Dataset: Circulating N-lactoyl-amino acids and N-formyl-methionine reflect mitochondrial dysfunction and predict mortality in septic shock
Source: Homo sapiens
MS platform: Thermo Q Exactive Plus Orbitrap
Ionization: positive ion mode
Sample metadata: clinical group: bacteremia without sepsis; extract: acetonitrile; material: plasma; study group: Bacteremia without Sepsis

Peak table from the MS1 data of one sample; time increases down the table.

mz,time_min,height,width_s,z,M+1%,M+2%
457.011,6.94,6.7e4,20,-,-,-
289.072,6.94,6.6e4,65,-,-,-
271.091,6.94,5.3e4,11,-,-,-
310.132,6.94,5.0e4,10,-,-,-
412.964,6.94,4.8e4,26,-,-,-
82.053,6.94,4.5e4,52,-,-,-
137.071,6.94,4.1e4,74,-,-,-
353.010,6.94,4.1e4,12,-,-,-
350.015,6.94,3.3e4,20,-,-,-
88.112,6.94,2.8e4,10,-,-,-
367.992,6.96,2.5e5,80,-,-,-
300.167,6.96,2.0e5,7,-,-,-
176.103,6.96,2.0e5,23,-,-,-
359.125,6.96,1.9e5,65,1,17,-
381.026,6.96,1.9e5,30,-,-,-
211.069,6.96,1.0e5,18,-,-,-
232.141,6.96,7.2e4,7,-,-,-
156.083,6.96,7.0e4,16,-,-,-
156.070,6.96,6.9e4,5,-,-,-
277.140,6.96,6.8e4,6,-,-,-
673.117,6.96,6.7e4,17,-,-,-
711.064,6.96,6.6e4,14,-,-,-
330.098,6.96,5.7e4,26,-,-,-
194.103,6.96,5.5e4,82,-,-,-
172.072,6.96,4.9e4,31,-,-,-
334.138,6.96,4.6e4,25,-,-,-
704.046,6.96,4.1e4,12,-,-,-
259.061,6.96,3.9e4,17,-,-,-
175.108,6.96,3.7e4,15,-,-,-
93.045,6.96,3.7e4,37,-,-,-
695.098,6.96,3.6e4,17,-,-,-
749.013,6.96,3.5e4,7,-,-,-
457.161,6.96,3.3e4,36,-,-,-
720.013,6.96,3.1e4,19,-,-,-
331.148,6.98,2.2e5,10,-,-,-
347.122,6.98,9.8e4,11,-,-,-
317.132,6.98,9.1e4,6,-,-,-
323.153,6.98,7.9e4,7,-,-,-
263.056,6.98,7.3e4,28,-,-,-
320.035,6.98,6.2e4,11,-,-,-
386.124,6.98,5.6e4,64,-,-,-
263.038,6.98,5.0e4,28,-,-,-
283.160,6.98,4.4e4,6,-,-,-
333.106,6.98,4.0e4,5,-,-,-
262.081,6.98,3.6e4,20,-,-,-
243.038,6.98,3.5e4,16,-,-,-
528.199,6.98,2.9e4,21,-,-,-
281.049,7.00,1.0e5,63,-,-,-
403.008,7.00,8.7e4,30,-,-,-
332.193,7.00,5.8e4,5,-,-,-
261.077,7.00,5.4e4,32,-,-,-
336.009,7.00,4.6e4,11,-,-,-
261.088,7.00,4.4e4,9,-,-,-
360.048,7.00,4.2e4,26,-,-,-
377.146,7.00,3.9e4,23,-,-,-
393.119,7.00,3.3e4,18,-,-,-
717.079,7.00,3.0e4,10,-,-,-
353.142,7.02,6.9e4,10,-,-,-
316.069,7.02,4.4e4,18,-,-,-
260.161,7.02,4.2e4,9,-,-,-
255.047,7.02,3.4e4,24,-,-,-
707.742,7.02,3.4e4,8,-,-,-
203.053,7.02,3.2e4,41,-,-,-
169.058,7.04,3.9e5,32,1,6,-
291.155,7.04,2.3e5,11,-,-,-
297.176,7.04,1.9e5,10,-,-,-
314.183,7.04,9.4e4,8,-,-,-
247.140,7.04,6.9e4,5,-,-,-
199.069,7.04,5.2e4,33,-,-,-
219.134,7.04,4.8e4,6,-,-,-
260.074,7.04,3.0e4,21,-,-,-
185.033,7.06,1.6e5,28,-,-,-
157.074,7.06,1.0e5,35,-,-,-
84.081,7.06,6.5e4,16,-,-,-
446.136,7.06,5.1e4,63,-,-,-
198.085,7.06,5.0e4,29,-,-,-
501.199,7.06,5.0e4,25,-,-,-
375.018,7.06,4.9e4,50,-,-,-
151.048,7.06,4.3e4,31,-,-,-
304.162,7.06,4.1e4,6,-,-,-
572.236,7.06,3.2e4,15,-,-,-
346.072,7.06,3.1e4,27,-,-,-
430.162,7.08,1.0e5,65,1,23,-
194.033,7.08,8.1e4,28,-,-,-
156.072,7.08,7.2e4,18,-,-,-
265.009,7.08,5.5e4,17,-,-,-
280.984,7.08,4.9e4,15,-,-,-
214.059,7.08,4.8e4,15,-,-,-
471.977,7.08,4.7e4,48,-,-,-
250.949,7.08,3.8e4,68,-,-,-
278.987,7.11,4.2e5,17,-,-,-
284.995,7.11,1.5e5,19,-,-,-
375.099,7.11,9.2e4,64,-,-,-
306.977,7.11,8.3e4,20,-,-,-
288.088,7.11,4.7e4,69,-,-,-
389.985,7.11,3.8e4,29,-,-,-
300.969,7.11,2.9e4,23,-,-,-
263.013,7.13,5.5e5,19,-,-,-
168.946,7.13,1.5e5,64,-,-,-
167.104,7.13,2.8e4,24,-,-,-
